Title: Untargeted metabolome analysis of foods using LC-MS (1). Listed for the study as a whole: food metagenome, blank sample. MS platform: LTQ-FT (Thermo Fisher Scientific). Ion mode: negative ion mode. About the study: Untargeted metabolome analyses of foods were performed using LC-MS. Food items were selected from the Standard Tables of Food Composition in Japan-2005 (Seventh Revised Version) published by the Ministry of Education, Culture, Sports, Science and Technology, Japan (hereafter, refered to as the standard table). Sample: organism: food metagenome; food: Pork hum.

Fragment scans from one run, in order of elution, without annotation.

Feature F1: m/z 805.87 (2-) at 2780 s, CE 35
LOW ABUNDANCE	775.01	797.07
LESS ABUNDANT	779.14
ABUNDANT	788.03

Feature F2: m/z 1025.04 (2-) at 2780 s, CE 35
ABUNDANT	1003.07

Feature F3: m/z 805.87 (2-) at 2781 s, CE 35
LOW ABUNDANCE	775.21	789.00
LESS ABUNDANT	779.22	796.95
ABUNDANT	788.18

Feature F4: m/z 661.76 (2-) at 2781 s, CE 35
LOW ABUNDANCE	524.47	588.52	608.30	637.77	638.39	1089.56	1159.40	1160.58	1177.45
LESS ABUNDANT	533.25	553.01	562.04	647.13	1088.42	1106.39	1107.51
ABUNDANT	643.97	652.97

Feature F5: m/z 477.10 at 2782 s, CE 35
LESS ABUNDANT	269.11
ABUNDANT	431.17

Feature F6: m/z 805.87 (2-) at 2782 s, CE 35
LOW ABUNDANCE	774.93	778.91
LESS ABUNDANT	779.61
ABUNDANT	788.07

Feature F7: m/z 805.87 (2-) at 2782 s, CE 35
LOW ABUNDANCE	775.15	780.00	788.98
LESS ABUNDANT	779.26	797.05
ABUNDANT	788.19

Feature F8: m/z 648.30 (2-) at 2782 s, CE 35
ABUNDANT	625.38

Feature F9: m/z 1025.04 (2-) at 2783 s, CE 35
ABUNDANT	1003.30

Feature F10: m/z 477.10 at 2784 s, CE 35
LESS ABUNDANT	269.08
ABUNDANT	431.16

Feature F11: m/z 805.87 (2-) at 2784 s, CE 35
LOW ABUNDANCE	775.13	797.02
LESS ABUNDANT	779.25
ABUNDANT	788.30

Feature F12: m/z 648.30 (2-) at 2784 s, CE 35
ABUNDANT	625.38

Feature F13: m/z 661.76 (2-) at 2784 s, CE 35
LOW ABUNDANCE	562.48	588.44	608.09	630.75	1107.48	1159.36	1160.33	1177.37
LESS ABUNDANT	524.39	533.32	552.92	561.82	638.13	647.04	1088.51	1089.49	1106.41
ABUNDANT	644.08	652.96

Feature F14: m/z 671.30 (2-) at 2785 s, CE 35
LOW ABUNDANCE	292.96	590.49	598.24	599.01	611.51	627.69	641.06	655.94	663.23	1081.77	1211.84	1307.78
LESS ABUNDANT	354.38	625.90	627.01	647.57	648.30	652.61	653.37	661.67	662.48	1253.39
ABUNDANT	1252.44

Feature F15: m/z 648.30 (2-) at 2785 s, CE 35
LOW ABUNDANCE	589.34	638.91
ABUNDANT	625.38

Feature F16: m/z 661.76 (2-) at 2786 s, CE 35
LOW ABUNDANCE	524.23	536.30	562.43	608.31	617.54	637.77	638.38	1089.43	1107.39	1159.43	1177.48
LESS ABUNDANT	533.36	552.93	561.81	588.65	647.00	1088.36	1106.36
ABUNDANT	644.00	652.96

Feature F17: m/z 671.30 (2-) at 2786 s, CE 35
LOW ABUNDANCE	554.66	626.56	635.40	636.54	641.36	648.62
LESS ABUNDANT	354.36	625.71	627.49	647.89	653.41	661.97	1253.62
ABUNDANT	1252.60

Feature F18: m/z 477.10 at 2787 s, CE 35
LESS ABUNDANT	269.07
ABUNDANT	431.12

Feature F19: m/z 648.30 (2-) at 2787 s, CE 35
ABUNDANT	625.41

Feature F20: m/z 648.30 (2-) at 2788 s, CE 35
ABUNDANT	625.37

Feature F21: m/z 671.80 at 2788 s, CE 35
LOW ABUNDANCE	354.34	540.19	562.11	613.54	627.35	636.54	642.53	662.28
LESS ABUNDANT	625.60	626.40	641.59	653.42
ABUNDANT	648.26

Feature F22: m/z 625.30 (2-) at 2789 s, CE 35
LOW ABUNDANCE	958.61
LESS ABUNDANT	957.62	1071.52	1090.54
ABUNDANT	544.49	1089.54

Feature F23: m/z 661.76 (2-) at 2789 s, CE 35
LOW ABUNDANCE	524.51	533.18	637.82	644.99	1088.39	1089.40	1107.47
LESS ABUNDANT	552.93	562.10	644.06	647.08	1106.40
ABUNDANT	653.00

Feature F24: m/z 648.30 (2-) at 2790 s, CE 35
ABUNDANT	625.38

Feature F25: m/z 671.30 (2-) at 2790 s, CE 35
LOW ABUNDANCE	315.35	539.67	540.43	556.29	628.59	640.70	641.49	642.74	648.99	654.62	657.44	661.97	662.96	1254.60
LESS ABUNDANT	354.33	625.46	626.62	627.54	649.85	653.62	656.61	1252.55	1253.60
ABUNDANT	648.31

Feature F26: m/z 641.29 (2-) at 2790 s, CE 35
ABUNDANT	618.43

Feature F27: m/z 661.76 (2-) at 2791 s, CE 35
LOW ABUNDANCE	524.51	533.19	534.03	588.37	637.84	638.54	644.93	653.92	1088.41	1089.46	1107.33	1159.45
LESS ABUNDANT	553.01	562.07	643.89	647.00	1106.44
ABUNDANT	652.99

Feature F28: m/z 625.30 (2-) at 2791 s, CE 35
LOW ABUNDANCE	594.54	958.49	1071.57
LESS ABUNDANT	957.56	1090.62
ABUNDANT	544.50	1089.58

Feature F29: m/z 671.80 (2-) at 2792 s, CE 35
LOW ABUNDANCE	626.38	627.47	641.41	642.59	647.34	654.56	656.48
LESS ABUNDANT	354.23	625.76	652.62	653.43	661.96	1251.85	1252.53	1253.60
ABUNDANT	648.32

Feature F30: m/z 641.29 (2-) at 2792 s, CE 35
ABUNDANT	618.34
